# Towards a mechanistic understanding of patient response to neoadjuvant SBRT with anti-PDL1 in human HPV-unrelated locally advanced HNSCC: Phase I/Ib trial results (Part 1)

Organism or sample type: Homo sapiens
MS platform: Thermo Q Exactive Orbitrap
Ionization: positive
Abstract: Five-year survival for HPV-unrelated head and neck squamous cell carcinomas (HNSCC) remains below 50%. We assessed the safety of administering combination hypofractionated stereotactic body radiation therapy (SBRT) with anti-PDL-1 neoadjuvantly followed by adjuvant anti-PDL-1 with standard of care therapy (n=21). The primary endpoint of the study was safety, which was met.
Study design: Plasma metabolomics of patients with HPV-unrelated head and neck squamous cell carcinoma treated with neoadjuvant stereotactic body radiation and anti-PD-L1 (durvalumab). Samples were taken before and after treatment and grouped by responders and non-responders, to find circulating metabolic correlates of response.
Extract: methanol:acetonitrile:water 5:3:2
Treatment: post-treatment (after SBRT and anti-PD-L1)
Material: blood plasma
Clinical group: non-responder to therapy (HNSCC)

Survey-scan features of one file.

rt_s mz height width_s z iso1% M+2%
235 131.053 1.0e5 12 - - -
235 340.019 9.2e4 15 - - -
235 323.019 6.1e4 7 - - -
235 613.111 5.2e4 4 - - -
235 339.038 4.9e4 5 - - -
235 179.991 4.8e4 2 - - -
235 300.048 4.8e4 3 - - -
235 153.033 4.4e4 4 - - -
235 521.136 3.9e4 4 - - -
235 128.082 3.5e4 3 - - -
236 175.511 2.2e5 9 - - -
236 139.086 4.4e4 3 - - -
236 94.546 2.2e5 7 - - -
236 350.015 1.5e5 8 - - -
236 321.022 1.2e5 4 - - -
236 110.522 1.1e5 3 - - -
236 171.076 9.5e4 17 - - -
236 293.007 8.5e4 3 - - -
236 240.180 8.2e4 17 - - -
236 83.041 7.8e4 8 - - -
236 161.015 7.4e4 4 - - -
236 130.069 5.3e4 5 - - -
236 189.075 5.3e4 6 - - -
236 192.062 5.0e4 10 - - -
236 139.112 4.6e4 3 - - -
236 188.068 4.4e4 4 - - -
236 95.086 4.4e4 2 - - -
236 200.128 4.4e4 3 - - -
236 281.247 3.5e4 5 - - -
236 249.108 1.1e5 11 - - -
236 147.113 9.0e4 14 - - -
236 84.067 7.6e4 2 - - -
236 131.023 5.2e4 3 - - -
236 146.053 4.4e4 3 - - -
236 85.061 3.6e4 4 - - -
237 295.926 2.6e5 4 - - -
237 82.639 1.2e5 10 - - -
237 85.068 6.6e4 3 - - -
237 71.061 5.8e4 3 - - -
237 175.071 5.3e4 17 - - -
237 179.091 2.1e5 11 - - -
237 194.117 5.7e4 19 - - -
238 160.080 1.4e5 12 - - -
238 87.056 1.1e5 17 - - -
238 100.051 1.0e5 12 - - -
238 379.793 1.0e5 11 - - -
238 83.082 7.0e4 13 - - -
238 172.133 5.4e4 5 - - -
238 165.067 5.2e4 8 - - -
238 356.069 5.0e4 3 - - -
238 157.061 4.2e4 3 - - -
238 299.257 5.6e4 14 - - -
238 154.996 3.9e4 5 - - -
238 264.089 3.8e4 3 - - -
239 98.985 2.6e5 17 - - -
239 102.067 1.8e5 20 - - -
239 140.011 1.6e5 13 - - -
239 292.963 1.5e5 8 - - -
239 584.204 7.7e4 6 - - -
239 332.056 7.3e4 6 - - -
239 153.066 7.2e4 9 - - -
239 129.046 7.1e4 14 - - -
239 111.521 6.7e4 5 - - -
239 233.077 6.4e4 6 - - -
239 126.066 5.6e4 17 - - -
239 141.091 5.3e4 3 - - -
239 140.962 5.1e4 3 - - -
239 106.050 4.6e4 4 - - -
239 89.009 2.7e5 9 - - -
239 290.312 2.3e5 2 - - -
239 582.206 2.2e5 13 - - -
239 609.145 1.7e5 13 - - -
239 469.177 1.4e5 11 - - -
239 293.234 1.4e5 5 - - -
239 85.068 9.1e4 2 - - -
239 354.012 8.9e4 10 - - -
239 132.068 8.7e4 6 - - -
239 518.094 6.8e4 10 - - -
239 332.206 6.8e4 3 - - -
239 108.962 6.5e4 6 - - -
239 82.023 6.3e4 5 - - -
239 185.023 5.9e4 7 - - -
239 215.128 5.7e4 10 - - -
239 146.117 4.9e4 4 - - -
239 181.072 4.9e4 6 - - -
239 447.116 4.7e4 3 - - -
239 105.111 4.6e4 4 - - -
239 299.055 4.6e4 2 - - -
239 926.194 3.7e4 3 - - -
239 150.055 3.5e4 4 - - -
239 149.071 7.3e4 15 - - -
239 188.536 5.8e4 6 - - -
239 196.097 4.7e4 3 - - -
239 100.040 1.1e5 13 - - -
239 127.050 1.1e5 17 - - -
239 83.487 1.0e5 3 - - -
239 166.004 1.0e5 5 - - -
239 137.065 5.3e4 15 - - -
239 180.065 4.5e4 7 - - -
240 112.967 2.0e5 9 - - -
240 98.014 2.0e5 10 - - -
240 227.485 4.9e4 2 - - -
240 756.172 4.1e4 4 - - -
240 465.128 4.8e4 4 - - -
240 194.529 4.7e4 3 - - -
240 145.061 4.4e4 3 - - -
240 121.040 4.3e4 3 - - -
241 149.988 3.1e5 6 - - -
241 123.055 3.0e5 10 - - -
241 290.310 2.7e5 6 - - -
241 181.988 2.4e5 9 - - -
241 124.040 2.0e5 2 - - -
241 388.019 6.4e4 12 - - -
241 85.048 4.8e4 3 - - -
241 196.997 4.0e4 6 - - -
241 176.014 3.6e4 3 - - -
241 634.105 2.7e5 10 1 39 -
241 94.546 2.1e5 3 - - -
241 814.178 1.7e5 11 1 49 -
241 154.967 1.6e5 19 - - -
241 656.224 1.5e5 7 1 52 31
241 307.112 1.5e5 12 - - -
241 583.206 1.2e5 6 - - -
241 203.102 1.0e5 1 - - -
241 84.067 8.2e4 11 - - -
241 291.011 8.1e4 7 - - -
241 372.070 8.0e4 16 - - -
241 343.046 8.0e4 5 - - -
241 122.071 6.7e4 12 - - -
241 142.123 6.7e4 13 - - -
241 520.138 6.7e4 9 - - -
241 168.016 6.6e4 3 - - -
241 116.082 6.4e4 5 - - -
241 146.053 6.4e4 9 - - -
241 174.112 6.1e4 2 - - -
241 298.081 6.0e4 2 - - -
241 111.067 5.7e4 8 - - -
241 509.188 5.6e4 5 - - -
241 476.952 5.6e4 5 - - -
241 125.964 4.9e4 10 - - -
241 171.138 4.7e4 7 - - -
241 167.106 4.6e4 3 - - -
241 126.091 4.5e4 10 - - -
241 73.399 4.3e4 17 - - -
241 521.135 4.0e4 2 - - -
241 227.200 4.0e4 1 - - -
241 167.081 3.9e4 3 - - -
241 174.015 3.8e4 11 - - -
241 133.097 3.7e4 2 - - -
241 285.040 1.0e5 7 - - -
241 877.276 6.0e4 2 - - -
241 332.038 5.7e4 5 - - -
241 108.056 4.5e4 6 - - -
241 316.074 4.4e4 3 - - -
241 667.174 4.3e4 5 - - -
241 115.076 3.8e4 7 - - -
242 127.972 4.9e4 8 - - -
242 290.300 1.6e5 3 - - -
242 295.934 1.6e5 3 - - -
242 138.480 5.7e4 3 - - -
242 141.959 5.2e4 7 - - -
242 479.046 5.1e4 7 - - -
242 264.089 4.6e4 4 - - -
242 172.977 4.0e4 4 - - -
243 295.923 2.5e5 4 - - -
243 178.550 2.3e5 9 - - -
243 345.016 1.5e5 10 - - -
243 928.192 8.4e4 4 - - -
243 323.980 8.4e4 10 - - -
243 873.185 6.6e4 9 - - -
243 926.194 4.8e4 2 - - -
243 65.425 3.8e4 2 - - -
243 128.034 3.4e4 2 - - -
243 87.081 3.3e4 2 - - -
243 196.523 1.4e5 11 - - -
243 175.514 1.1e5 4 - - -
243 353.010 7.8e4 8 - - -
243 124.040 2.3e5 1 - - -
243 263.086 1.3e5 18 - - -
243 537.165 1.2e5 5 1 53 -
243 527.182 9.1e4 13 - - -
243 125.096 5.9e4 12 - - -
243 137.987 5.5e4 3 - - -
243 447.116 5.0e4 2 - - -
243 158.117 4.8e4 10 - - -
243 237.511 4.5e4 6 - - -
243 200.128 4.3e4 5 - - -
244 288.004 2.7e5 11 - - -
244 350.021 1.3e5 8 - - -
244 177.009 1.2e5 2 - - -
244 244.013 7.1e4 6 - - -
244 198.992 3.1e4 3 - - -
244 140.070 1.0e5 12 - - -
244 174.514 7.0e4 12 - - -
244 141.091 4.1e4 3 - - -
244 98.080 3.8e4 2 - - -
244 138.480 3.4e4 4 - - -
244 237.096 2.2e5 17 - - -
244 94.546 1.5e5 10 - - -
244 676.046 1.2e5 9 - - -
244 70.066 1.2e5 2 - - -
244 300.024 1.0e5 10 - - -
244 248.095 9.4e4 8 - - -
244 145.097 9.4e4 9 - - -
244 118.065 7.8e4 16 - - -
244 112.051 7.1e4 16 - - -
244 109.076 5.5e4 2 - - -
244 102.075 5.2e4 3 - - -
244 612.182 5.2e4 6 - - -
244 85.067 5.1e4 5 - - -
244 159.083 4.9e4 4 - - -
244 180.102 4.7e4 6 - - -
244 114.063 4.6e4 5 - - -
245 585.187 3.0e5 22 - - -
245 88.076 2.9e5 13 - - -
245 641.107 2.6e5 10 - - -
245 872.183 1.9e5 10 - - -
245 694.018 1.1e5 8 - - -
245 643.103 1.1e5 3 - - -
245 112.040 6.8e4 24 - - -
245 70.041 6.0e4 12 - - -
245 675.078 4.7e4 7 - - -
245 154.050 4.5e4 11 - - -
245 633.004 4.4e4 3 - - -
245 174.128 4.3e4 21 - - -
245 660.082 1.5e5 9 1 33 -
245 689.015 7.4e4 4 - - -
245 343.046 6.4e4 5 - - -
245 157.061 5.5e4 13 - - -
245 100.113 4.7e4 2 - - -
245 157.536 4.3e4 2 - - -
245 390.112 4.2e4 2 - - -
245 173.014 4.1e4 3 - - -
245 693.016 3.9e4 5 - - -
245 213.185 3.1e4 2 - - -
245 121.101 2.6e4 4 - - -
245 636.103 2.9e5 10 1 26 -
245 324.002 7.6e4 7 - - -
245 299.055 6.5e4 5 - - -
245 176.511 5.3e4 4 - - -
245 194.081 4.4e4 5 - - -
245 647.021 4.3e4 5 - - -
245 687.016 4.3e4 2 - - -
246 127.075 5.6e4 13 - - -
246 676.073 5.2e4 7 - - -
246 227.200 4.6e4 3 - - -
246 195.027 3.9e4 3 - - -
246 316.074 3.6e4 3 - - -
246 236.089 1.8e5 16 - - -
246 692.014 1.6e5 9 - - -
246 293.237 1.3e5 3 - - -
246 94.547 1.1e5 4 - - -
246 368.993 6.2e4 11 - - -
246 470.988 5.0e4 9 - - -
246 94.066 5.0e4 17 - - -
246 391.284 4.9e4 7 - - -
246 933.195 4.7e4 9 - - -
246 71.061 4.1e4 5 - - -
246 101.048 3.7e4 2 - - -
246 684.201 3.5e4 8 - - -
246 290.306 3.1e5 2 - - -
246 295.928 2.9e5 2 - - -
246 708.037 2.2e5 8 - - -
246 382.989 7.6e4 5 - - -
246 383.965 6.3e4 9 - - -
246 258.029 6.2e4 9 - - -
246 338.525 4.7e4 2 - - -
246 662.056 4.5e4 5 - - -
246 695.021 4.2e4 3 - - -
247 295.920 9.8e4 2 - - -
247 387.035 8.9e4 8 - - -
247 154.122 5.2e4 27 - - -
248 146.045 1.4e5 18 - - -
248 293.233 1.4e5 6 - - -
248 952.169 8.6e4 8 - - -
248 709.039 7.3e4 9 - - -
248 372.022 4.3e4 4 - - -
248 594.157 4.2e4 2 - - -
248 91.028 3.8e4 5 - - -
248 429.089 3.5e4 4 - - -
248 199.169 2.7e4 3 - - -
248 931.192 2.9e5 10 1 34 -
248 88.040 2.7e5 5 - - -
248 640.104 2.5e5 9 - - -
248 190.090 2.0e5 21 - - -
248 674.075 1.9e5 7 - - -
248 383.982 1.9e5 8 - - -
248 610.183 1.5e5 16 - - -
248 292.959 1.4e5 5 - - -
248 363.034 1.2e5 8 - - -
248 642.108 7.0e4 21 - - -
248 323.019 5.0e4 9 - - -
248 114.559 4.9e4 4 - - -
248 168.016 4.8e4 5 - - -
248 137.987 4.7e4 5 - - -
248 218.085 4.7e4 2 - - -
248 233.077 4.6e4 4 - - -
248 109.076 4.3e4 11 - - -
248 184.985 4.2e4 4 - - -
248 171.138 4.1e4 11 - - -
248 115.087 3.4e4 2 - - -
248 138.066 3.3e4 2 - - -
248 79.477 2.9e4 3 - - -
248 706.041 2.6e4 3 - - -
248 124.040 2.3e5 2 - - -
248 70.041 4.3e4 4 - - -
248 100.112 3.9e4 1 - - -
248 113.024 3.3e4 3 - - -
248 443.986 3.1e4 3 - - -
249 264.089 4.2e4 5 - - -
249 256.263 2.8e4 2 - - -
249 146.060 3.5e4 2 - - -
249 194.081 3.1e4 3 - - -
249 354.012 3.1e4 2 - - -
249 110.522 1.0e5 4 - - -
249 132.068 7.2e4 4 - - -
249 488.998 6.1e4 10 - - -
249 82.023 4.8e4 3 - - -
249 167.081 4.4e4 5 - - -
249 167.070 3.5e4 3 - - -
250 123.081 4.0e4 5 - - -
250 79.019 3.4e4 4 - - -
251 143.039 2.0e5 6 - - -
251 110.522 1.1e5 6 - - -
251 119.082 2.6e5 3 - - -
251 290.306 1.9e5 1 - - -
251 295.922 1.7e5 4 - - -
251 152.995 6.7e4 2 - - -
251 88.113 3.8e4 5 - - -
251 195.138 3.7e4 6 - - -
251 124.039 3.1e5 11 - - -
251 317.084 2.2e5 38 - - -
251 89.507 2.0e5 12 - - -
251 623.135 1.8e5 1 - - -
251 295.928 1.8e5 2 - - -
251 190.071 1.6e5 19 - - -
251 611.185 8.9e4 2 - - -
251 675.078 6.1e4 1 - - -
251 333.050 5.7e4 21 - - -
251 180.065 5.4e4 4 - - -
251 185.023 5.4e4 11 - - -
251 164.070 5.0e4 17 - - -
251 661.082 4.7e4 2 - - -
251 658.223 4.7e4 4 - - -
251 704.211 4.1e4 35 - - -
251 127.075 4.0e4 3 - - -
251 130.077 3.8e4 2 - - -
251 158.986 3.8e4 3 - - -
251 150.055 3.3e4 3 - - -
251 73.066 2.6e4 2 - - -
252 877.276 6.2e4 19 - - -
252 162.076 4.0e4 6 - - -
252 173.014 3.9e4 2 - - -
252 130.123 3.0e4 2 - - -
252 218.085 2.9e4 2 - - -
253 242.982 3.8e4 4 - - -
253 297.243 3.7e4 3 - - -
253 613.112 3.1e4 3 - - -
253 198.992 3.0e4 3 - - -
253 166.050 4.2e4 4 - - -
253 177.059 3.5e4 2 - - -
253 137.096 3.2e4 3 - - -
253 317.063 2.7e4 2 - - -
253 152.082 2.7e4 3 - - -
253 667.174 4.6e4 6 - - -
253 521.136 3.4e4 12 - - -
253 185.153 2.7e4 2 - - -
254 295.933 1.2e5 1 - - -
254 295.922 1.0e5 2 - - -
254 183.138 3.8e4 3 - - -
254 168.016 3.6e4 4 - - -
254 202.107 2.7e4 5 - - -
254 538.163 6.5e4 8 - - -
254 332.048 5.5e4 40 - - -
254 321.023 5.4e4 2 - - -
254 175.514 4.7e4 5 - - -
254 156.077 4.5e4 6 - - -
254 125.060 3.4e4 4 - - -
254 72.082 3.0e5 15 - - -
254 88.040 2.6e5 4 - - -
254 173.030 9.6e4 15 - - -
254 332.205 5.8e4 5 - - -
254 184.097 4.6e4 27 - - -
254 89.009 4.5e4 2 - - -
254 168.102 4.1e4 8 - - -
254 140.082 3.7e4 5 - - -
254 196.096 3.5e4 6 - - -
254 144.138 3.2e4 8 - - -
255 158.538 4.3e4 8 - - -
255 194.081 4.0e4 3 - - -
255 70.041 3.9e4 5 - - -
255 205.118 3.6e4 10 - - -
255 150.077 3.5e4 8 - - -
255 102.533 3.4e4 7 - - -
255 153.033 3.2e4 6 - - -
255 146.060 2.9e4 2 - - -
255 130.077 3.2e4 3 - - -
255 174.076 2.5e4 4 - - -
256 166.528 4.9e4 10 - - -
256 730.243 3.9e4 2 - - -
